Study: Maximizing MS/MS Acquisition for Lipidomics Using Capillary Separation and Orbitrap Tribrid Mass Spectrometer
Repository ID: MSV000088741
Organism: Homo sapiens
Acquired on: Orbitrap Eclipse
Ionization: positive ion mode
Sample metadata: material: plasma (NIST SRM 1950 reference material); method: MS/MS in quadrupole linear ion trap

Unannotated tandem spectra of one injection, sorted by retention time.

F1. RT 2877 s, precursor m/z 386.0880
++++ [50-100%]:
226.059, 357.739
+++ [20-50%]:
222.104, 225.001, 240.120
++ [5-20%]:
73.052, 74.029, 90.982, 99.072, 99.974, 149.009, 149.992, 167.083, 219.069, 221.150, 226.949, 239.148, 245.002, 282.094, 296.021, 298.968, 299.979
+ [0-5%]:
54.952, 228.011, 263.135

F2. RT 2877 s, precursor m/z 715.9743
++++ [50-100%]:
427.846, 469.825, 511.843
+++ [20-50%]:
384.828, 385.900, 400.731, 426.693, 442.770, 468.969, 484.902, 522.976, 543.924, 580.076, 607.068
++ [5-20%]:
357.882, 383.728, 398.811, 399.811, 441.896, 470.234, 483.863, 509.853, 510.774, 515.650, 516.018, 564.925, 565.527, 592.966

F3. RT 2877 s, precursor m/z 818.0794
++++ [50-100%]:
183.954, 384.694, 511.124
+++ [20-50%]:
184.960, 355.015, 400.891, 426.796, 484.945, 525.656, 526.050, 526.873, 540.140, 552.735, 553.233, 557.952, 629.939, 782.050
++ [5-20%]:
357.019, 384.135, 385.169, 399.910, 441.979, 468.793, 579.822, 584.832, 585.187, 740.672, 758.018

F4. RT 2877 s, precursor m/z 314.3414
++++ [50-100%]:
54.895, 91.057, 225.130
+++ [20-50%]:
81.042, 92.016, 149.097, 150.005
++ [5-20%]:
56.990, 99.108, 152.992
+ [0-5%]:
226.004, 314.346

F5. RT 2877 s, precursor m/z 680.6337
++++ [50-100%]:
495.212, 551.335, 557.117, 607.442, 662.492, 663.488
+++ [20-50%]:
312.240, 430.767
++ [5-20%]:
102.083, 127.119, 132.135, 210.093, 211.132, 356.402, 360.920, 375.822, 403.904, 436.252, 439.188, 445.717, 453.463, 472.936, 487.694, 514.994, 529.824, 538.702, 560.938, 620.233

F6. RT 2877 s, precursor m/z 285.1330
++++ [50-100%]:
56.976, 88.025, 98.957, 142.010, 143.055, 144.070, 268.972
+++ [20-50%]:
71.034, 89.042, 144.974
++ [5-20%]:
63.006, 69.012, 81.072, 85.119, 95.126, 117.088, 125.027, 136.992, 141.121, 160.043, 160.898, 183.236, 211.206, 222.916, 225.110, 243.041, 267.150, 271.000

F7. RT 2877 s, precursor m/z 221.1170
++++ [50-100%]:
73.045, 73.984, 92.100
++ [5-20%]:
88.065, 100.879, 165.984, 175.981, 180.095, 204.121
+ [0-5%]:
87.045, 94.987, 162.060, 165.003

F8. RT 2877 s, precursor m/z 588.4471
++++ [50-100%]:
88.013
++ [5-20%]:
151.171, 243.819, 398.855, 413.721, 414.372, 521.739, 534.390, 568.045
+ [0-5%]:
227.184, 237.279, 250.145, 250.958, 388.097, 415.938, 465.086, 474.711, 532.416

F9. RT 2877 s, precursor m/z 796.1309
++++ [50-100%]:
183.994, 553.010, 585.036
+++ [20-50%]:
103.130, 426.801, 510.901, 525.926, 583.789
++ [5-20%]:
227.067, 384.923, 400.665, 401.334, 413.130, 441.231, 442.978, 466.942, 468.829, 482.876, 483.934, 509.993, 514.094, 525.613, 526.516, 526.885, 539.664, 557.901, 600.848, 737.493

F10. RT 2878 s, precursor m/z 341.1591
++++ [50-100%]:
99.058
+++ [20-50%]:
73.077, 91.043
++ [5-20%]:
54.992, 56.975, 325.044
+ [0-5%]:
71.026, 85.103, 325.347

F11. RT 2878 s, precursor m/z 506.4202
++++ [50-100%]:
88.070
++ [5-20%]:
102.088
+ [0-5%]:
85.090

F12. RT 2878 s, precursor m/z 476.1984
++++ [50-100%]:
142.043
+++ [20-50%]:
149.029, 149.890, 227.065, 228.147, 240.051, 241.058, 297.958, 301.002, 302.051, 371.965
++ [5-20%]:
123.134, 150.989, 166.997, 168.179, 169.000, 223.070, 224.004, 224.914, 225.955, 239.151, 241.886, 296.175, 300.043, 371.183, 372.389, 412.321, 461.283

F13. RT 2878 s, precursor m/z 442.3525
++++ [50-100%]:
88.118, 99.060, 102.141
+++ [20-50%]:
58.994, 100.048, 353.084
++ [5-20%]:
59.977, 110.892, 117.053, 181.076, 352.019, 356.794, 372.426, 372.814, 400.887
+ [0-5%]:
74.086, 320.901

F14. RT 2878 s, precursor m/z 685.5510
++++ [50-100%]:
570.554
++ [5-20%]:
225.979, 341.670, 356.030, 359.071, 359.953, 429.900, 430.403
+ [0-5%]:
225.192, 355.047, 373.895, 398.443, 645.061

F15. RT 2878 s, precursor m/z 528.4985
++++ [50-100%]:
102.098
+++ [20-50%]:
88.104, 103.119, 104.065, 183.926, 369.353
++ [5-20%]:
58.913, 81.054, 126.935, 132.988, 184.906, 397.166, 400.671, 405.159, 450.267, 512.251, 512.604
+ [0-5%]:
88.975, 203.227, 329.164, 357.017, 388.188, 403.363, 439.014

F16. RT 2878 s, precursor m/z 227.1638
++++ [50-100%]:
55.047
+++ [20-50%]:
83.095
++ [5-20%]:
72.966

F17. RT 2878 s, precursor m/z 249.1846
++++ [50-100%]:
56.993, 58.906, 81.005, 232.151
+++ [20-50%]:
78.986, 101.021, 104.905, 160.964, 162.096, 180.056, 192.883, 194.142, 204.121
++ [5-20%]:
55.068, 57.898, 98.854, 114.954, 119.017, 121.158, 123.120, 129.016, 135.047, 150.185, 151.911, 175.944, 182.839, 208.224, 221.993

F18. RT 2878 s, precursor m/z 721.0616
++++ [50-100%]:
88.091
++ [5-20%]:
91.028, 146.915, 279.966, 359.777, 385.046, 385.888, 386.868, 402.667, 403.864, 428.762, 429.951, 441.857, 525.641, 526.700, 547.848, 553.708, 575.412, 597.041, 703.702
+ [0-5%]:
87.009, 390.050, 512.801, 514.678, 519.798, 581.327, 586.850, 685.926

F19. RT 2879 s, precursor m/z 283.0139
++++ [50-100%]:
142.054
+++ [20-50%]:
88.100
++ [5-20%]:
54.920

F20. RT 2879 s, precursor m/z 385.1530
++++ [50-100%]:
224.936, 227.064, 240.997
+++ [20-50%]:
90.999, 149.161, 166.977, 223.016, 226.095, 239.041, 298.108, 299.022, 300.863, 301.194, 358.434, 358.899
++ [5-20%]:
72.974, 73.875, 88.080, 99.134, 150.933, 221.017, 222.068, 225.768, 240.073, 245.945, 294.916, 297.235, 356.873

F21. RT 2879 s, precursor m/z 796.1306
++++ [50-100%]:
184.044, 555.114
+++ [20-50%]:
103.084, 441.969, 527.732, 553.852, 654.746
++ [5-20%]:
192.215, 369.759, 385.810, 386.849, 428.116, 439.227, 444.922, 456.106, 488.692, 500.231, 512.296, 524.663, 528.206, 555.763, 586.178, 586.649, 591.057, 654.229, 657.414, 702.353, 714.010

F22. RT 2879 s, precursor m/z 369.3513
++++ [50-100%]:
110.964, 129.046, 284.962
+++ [20-50%]:
71.037, 72.912, 91.112, 101.053, 146.930, 357.666
++ [5-20%]:
56.979, 83.084, 148.974, 167.002, 269.004, 301.002, 355.112
+ [0-5%]:
54.969, 151.011, 168.972, 299.230

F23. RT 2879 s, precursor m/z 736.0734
++++ [50-100%]:
102.122
+++ [20-50%]:
74.109
++ [5-20%]:
425.679, 440.913, 466.933, 467.662, 468.008, 470.865, 509.921, 512.873, 524.995, 536.844, 551.302, 551.752, 552.129, 556.798, 658.014
+ [0-5%]:
184.081, 222.853, 355.874, 403.684, 452.827, 455.270, 468.825, 516.748, 538.913, 566.035, 618.860

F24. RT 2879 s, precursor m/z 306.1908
++++ [50-100%]:
99.095
+++ [20-50%]:
88.103
++ [5-20%]:
54.912, 72.962, 227.014, 264.183, 288.201
+ [0-5%]:
56.904, 142.947, 218.115

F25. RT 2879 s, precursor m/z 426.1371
++++ [50-100%]:
229.019, 271.037, 383.674
+++ [20-50%]:
101.045, 356.164, 426.138
++ [5-20%]:
71.075, 88.111, 99.012, 102.066, 142.085, 280.184, 289.172, 292.195, 324.102, 348.984, 349.287, 357.978, 382.728, 408.323
+ [0-5%]:
72.992, 211.908, 242.076, 311.352, 354.899, 358.974, 368.140, 382.082

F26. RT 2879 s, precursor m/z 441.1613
++++ [50-100%]:
88.124, 98.952
+++ [20-50%]:
100.059, 102.125, 353.139, 371.691
++ [5-20%]:
58.981, 153.069, 355.981, 356.442, 357.288, 357.656, 358.063, 372.062
+ [0-5%]:
123.050, 131.892, 180.973, 356.850

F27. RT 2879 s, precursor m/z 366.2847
++++ [50-100%]:
56.941, 88.117, 101.094
+++ [20-50%]:
58.954, 157.131
++ [5-20%]:
71.079, 80.990, 82.873, 86.977, 89.060, 97.036, 102.108, 115.059, 117.116, 123.084, 124.920, 142.126, 149.133, 160.046, 218.133, 243.224, 266.140, 282.232, 305.982, 308.339, 324.258, 331.172, 349.323

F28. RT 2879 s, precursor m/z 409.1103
++++ [50-100%]:
228.969, 270.920
+++ [20-50%]:
102.105
++ [5-20%]:
68.934, 71.062, 83.088, 100.966, 142.975, 196.986, 210.999, 265.974, 308.061, 317.077, 335.372, 353.279, 354.790, 356.273, 382.893
+ [0-5%]:
102.889, 109.123, 137.027, 180.087, 225.283, 271.273, 280.180, 285.027, 367.371, 402.275

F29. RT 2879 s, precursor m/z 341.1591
++++ [50-100%]:
73.003, 98.991
+++ [20-50%]:
54.910, 56.932, 90.916, 92.043, 100.022, 325.830
++ [5-20%]:
58.056, 68.987, 70.951, 73.922, 74.994, 83.099, 85.108, 86.993, 153.830, 160.974, 181.856, 198.202, 222.110, 225.101, 225.967, 270.325, 282.198, 296.084, 324.231, 326.278

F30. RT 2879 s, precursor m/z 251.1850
++++ [50-100%]:
59.004, 102.062, 196.048, 235.045
+++ [20-50%]:
56.936, 59.988, 94.952, 123.048, 149.949, 209.919, 223.970, 233.844
++ [5-20%]:
69.027, 80.952, 87.080, 100.890, 105.061, 121.092, 122.103, 129.034, 134.108, 140.063, 148.889, 178.014, 191.131, 205.950, 207.066, 239.985
